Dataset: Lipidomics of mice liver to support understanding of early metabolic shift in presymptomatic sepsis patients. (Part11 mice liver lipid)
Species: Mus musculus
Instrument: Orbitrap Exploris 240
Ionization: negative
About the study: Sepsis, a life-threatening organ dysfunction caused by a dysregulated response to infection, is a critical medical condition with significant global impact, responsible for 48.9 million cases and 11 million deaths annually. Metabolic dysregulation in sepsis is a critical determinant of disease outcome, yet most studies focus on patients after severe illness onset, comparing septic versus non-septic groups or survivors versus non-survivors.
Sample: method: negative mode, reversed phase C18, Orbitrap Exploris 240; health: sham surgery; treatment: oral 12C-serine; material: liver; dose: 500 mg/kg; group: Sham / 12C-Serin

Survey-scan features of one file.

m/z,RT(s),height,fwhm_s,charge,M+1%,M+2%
239.060,914,1.2e5,5,-,-,-
223.028,915,3.6e5,4,-,-,-
313.078,915,7.6e4,5,-,-,-
1473.979,917,2.1e5,5,1,84,39
1423.966,923,2.1e5,5,1,71,41
223.028,925,2.0e5,5,-,-,-
1471.962,926,2.2e5,5,1,98,58
1475.995,929,7.7e4,7,1,88,31
223.028,935,1.5e5,4,-,-,-
1451.996,940,1.5e5,5,1,87,43
805.623,953,8.3e4,42,-,-,-
346.018,968,1.8e5,28,-,-,-
504.864,968,1.3e5,275,-,-,-
352.912,968,8.1e4,196,1,22,-
252.997,969,1.2e5,48,-,-,-
572.852,970,1.2e5,186,-,-,-
491.359,985,1.9e5,16,1,37,12
226.966,985,2.4e5,228,-,-,-
877.662,986,1.1e5,20,1,62,33
640.839,992,1.0e5,170,-,-,-
786.842,999,7.1e4,152,-,-,-
919.708,1011,1.0e5,8,1,86,45
776.814,1011,6.9e4,107,-,-,-
718.854,1023,1.1e5,196,-,-,-
708.826,1039,8.2e4,177,-,-,-
291.200,1079,6.8e4,95,-,-,-
277.184,1112,7.4e4,91,-,-,-
377.273,1115,1.9e5,324,-,-,-
326.188,1116,7.1e4,98,-,-,-
364.877,1122,1.3e5,234,-,-,-
393.171,1130,1.0e5,198,-,-,-
379.156,1133,9.6e4,191,-,-,-
339.200,1139,1.6e5,357,-,-,-
517.842,1140,7.8e4,125,-,-,-
311.169,1142,2.8e5,479,-,-,-
255.922,1144,1.1e5,221,-,-,-
313.880,1149,8.3e4,128,-,-,-
425.865,1156,7.1e4,152,-,-,-
265.148,1158,7.4e4,109,-,-,-
223.985,1162,7.2e4,68,-,-,-
357.877,1165,8.5e4,139,-,-,-
205.840,1172,7.0e4,3,-,-,-
350.928,1172,6.8e4,8,-,-,-
297.153,1176,1.3e5,408,-,-,-
299.919,1179,1.4e5,187,-,-,-
261.892,1179,8.3e4,38,-,-,-
585.830,1183,9.4e4,53,-,-,-
228.903,1183,1.3e5,216,-,-,-
653.817,1183,7.3e4,91,-,-,-
231.932,1190,2.6e5,224,-,-,-
462.879,1196,8.1e4,5,-,-,-
568.840,1197,1.7e5,135,-,-,-
720.790,1201,7.0e4,52,-,-,-
652.802,1204,7.6e4,70,-,-,-
325.906,1209,8.0e4,87,-,-,-
502.850,1212,1.1e5,154,-,-,-
553.874,1214,8.0e4,18,-,-,-
243.954,1220,7.3e4,100,-,-,-
329.085,1221,6.8e4,50,-,-,-
240.929,1223,1.8e5,201,-,-,-
391.897,1223,1.3e5,208,-,-,-
333.938,1224,3.2e5,177,-,-,-
366.874,1225,8.4e4,149,-,-,-
527.872,1225,1.5e5,173,-,-,-
265.951,1227,2.7e5,230,-,-,-
570.837,1227,1.1e5,106,-,-,-
621.861,1227,8.3e4,48,-,-,-
206.994,1230,7.8e4,25,-,-,-
323.909,1234,1.7e5,212,-,-,-
731.833,1235,1.2e5,93,-,-,-
394.891,1236,1.7e5,8,-,-,-
326.903,1236,9.5e4,4,-,-,-
384.862,1236,8.0e4,3,-,-,-
721.804,1237,7.4e4,42,-,-,-
308.916,1237,2.1e5,175,-,-,-
537.901,1240,2.3e5,115,-,-,-
298.887,1244,1.4e5,214,-,-,-
462.879,1246,9.1e4,3,-,-,-
605.888,1246,2.1e5,112,-,-,-
459.884,1246,1.3e5,181,-,-,-
611.832,1246,7.3e4,53,-,-,-
663.846,1247,1.4e5,87,-,-,-
595.859,1248,1.6e5,147,-,-,-
458.867,1248,8.8e4,69,-,-,-
401.925,1250,2.4e5,175,-,-,-
230.900,1252,8.3e4,14,-,-,-
493.853,1254,9.7e4,8,-,-,-
435.894,1255,2.3e5,115,-,-,-
561.840,1255,7.0e4,12,-,-,-
774.799,1256,9.4e4,20,-,-,-
367.906,1256,3.3e5,144,1,18,-
444.939,1256,8.6e4,18,-,-,-
434.862,1256,8.1e4,127,-,-,-
789.790,1256,7.8e4,24,-,-,-
376.952,1256,7.1e4,20,-,-,-
296.890,1257,1.9e5,231,-,-,-
500.852,1257,1.8e5,158,-,-,-
673.875,1258,2.0e5,84,-,-,-
636.827,1258,1.6e5,106,-,-,-
526.854,1258,1.5e5,75,-,-,-
432.865,1258,1.4e5,99,-,-,-
799.820,1258,1.3e5,43,-,-,-
638.824,1258,1.1e5,16,-,-,-
374.906,1258,4.4e5,179,-,-,-
469.913,1258,2.5e5,133,-,-,-
503.881,1258,2.3e5,83,-,-,-
444.891,1258,1.6e5,104,-,-,-
376.903,1258,1.6e5,104,-,-,-
704.814,1258,1.6e5,85,-,-,-
571.868,1258,1.3e5,18,-,-,-
867.807,1258,9.0e4,12,-,-,-
689.848,1258,7.4e4,35,-,-,-
648.853,1259,1.8e5,7,-,-,-
512.878,1259,1.6e5,105,-,-,-
772.802,1259,1.5e5,36,-,-,-
706.812,1259,1.5e5,7,-,-,-
840.788,1259,1.1e5,10,-,-,-
908.776,1259,1.0e5,5,-,-,-
215.868,1259,9.6e4,5,-,-,-
842.786,1259,9.2e4,5,-,-,-
379.932,1259,8.8e4,6,-,-,-
976.763,1259,7.2e4,5,-,-,-
782.831,1259,3.9e5,7,-,-,-
850.817,1259,3.1e5,6,-,-,-
918.806,1259,2.0e5,5,-,-,-
986.791,1259,1.9e5,5,-,-,-
741.860,1259,1.8e5,20,-,-,-
594.842,1259,1.8e5,30,-,-,-
784.829,1259,1.4e5,7,-,-,-
352.912,1259,1.3e5,8,-,-,-
961.794,1259,1.3e5,4,-,-,-
556.874,1259,1.2e5,5,-,-,-
624.861,1259,1.2e5,5,-,-,-
800.802,1259,1.2e5,5,-,-,-
1132.800,1259,1.1e5,6,-,-,-
639.856,1259,1.1e5,12,-,-,-
760.836,1259,1.1e5,6,-,-,-
757.832,1259,9.8e4,7,-,-,-
707.844,1259,9.2e4,14,-,-,-
843.820,1259,7.9e4,5,-,-,-
868.793,1259,7.2e4,10,-,-,-
249.978,1260,3.7e5,4,-,-,-
439.888,1260,2.7e5,5,-,-,-
711.837,1260,2.0e5,4,-,-,-
643.850,1260,2.0e5,4,-,-,-
779.824,1260,1.9e5,5,-,-,-
507.875,1260,1.8e5,8,-,-,-
575.863,1260,1.7e5,3,-,-,-
692.849,1260,1.4e5,4,-,-,-
847.811,1260,1.4e5,6,1,72,-
828.823,1260,1.4e5,3,-,-,-
915.798,1260,1.4e5,5,-,-,-
420.899,1260,1.2e5,5,-,-,-
896.811,1260,1.2e5,6,-,-,-
852.819,1260,1.1e5,6,-,-,-
732.816,1260,1.0e5,8,-,-,-
983.786,1260,1.0e5,7,-,-,-
775.831,1260,9.3e4,7,-,-,-
227.894,1260,9.2e4,10,-,-,-
408.933,1260,8.7e4,13,-,-,-
500.914,1260,8.4e4,5,-,-,-
476.920,1260,7.8e4,9,-,-,-
964.796,1260,7.5e4,5,-,-,-
596.840,1260,7.3e4,5,-,-,-
944.808,1261,3.5e5,5,1,29,-
838.852,1261,3.2e5,4,1,27,-
770.865,1261,3.2e5,5,1,42,-
996.823,1261,3.0e5,4,-,-,-
371.901,1261,2.9e5,7,-,-,-
343.995,1261,2.7e5,20,-,-,-
1064.811,1261,2.2e5,4,-,-,-
1012.797,1261,2.1e5,5,1,50,-
906.841,1261,1.8e5,5,-,-,-
938.793,1261,1.8e5,5,1,48,-
824.808,1261,1.6e5,6,1,65,-
1148.769,1261,1.4e5,3,-,-,-
974.827,1261,1.4e5,5,-,-,-
1006.778,1261,1.3e5,5,-,-,-
402.885,1261,1.3e5,8,-,-,-
1126.777,1261,1.3e5,3,-,-,-
1042.815,1261,1.2e5,3,-,-,-
1140.747,1261,1.0e5,5,-,-,-
920.804,1261,9.9e4,3,-,-,-
620.846,1261,8.6e4,9,-,-,-
614.896,1261,7.6e4,6,-,-,-
954.765,1261,6.9e4,9,-,-,-
876.820,1261,4.4e5,5,1,32,-
446.905,1261,4.4e5,9,-,-,-
786.841,1261,4.3e5,6,1,23,-
854.829,1261,4.2e5,5,1,26,20
468.896,1261,4.1e5,6,-,-,-
922.816,1261,3.2e5,5,1,35,23
990.805,1261,2.1e5,6,-,-,-
1002.772,1261,1.9e5,7,-,-,-
950.763,1261,1.8e5,4,-,-,-
666.842,1261,1.8e5,7,-,-,-
756.821,1261,1.8e5,5,-,-,-
870.803,1261,1.7e5,7,1,65,35
203.074,1261,1.7e5,10,-,-,-
802.815,1261,1.7e5,7,1,51,40
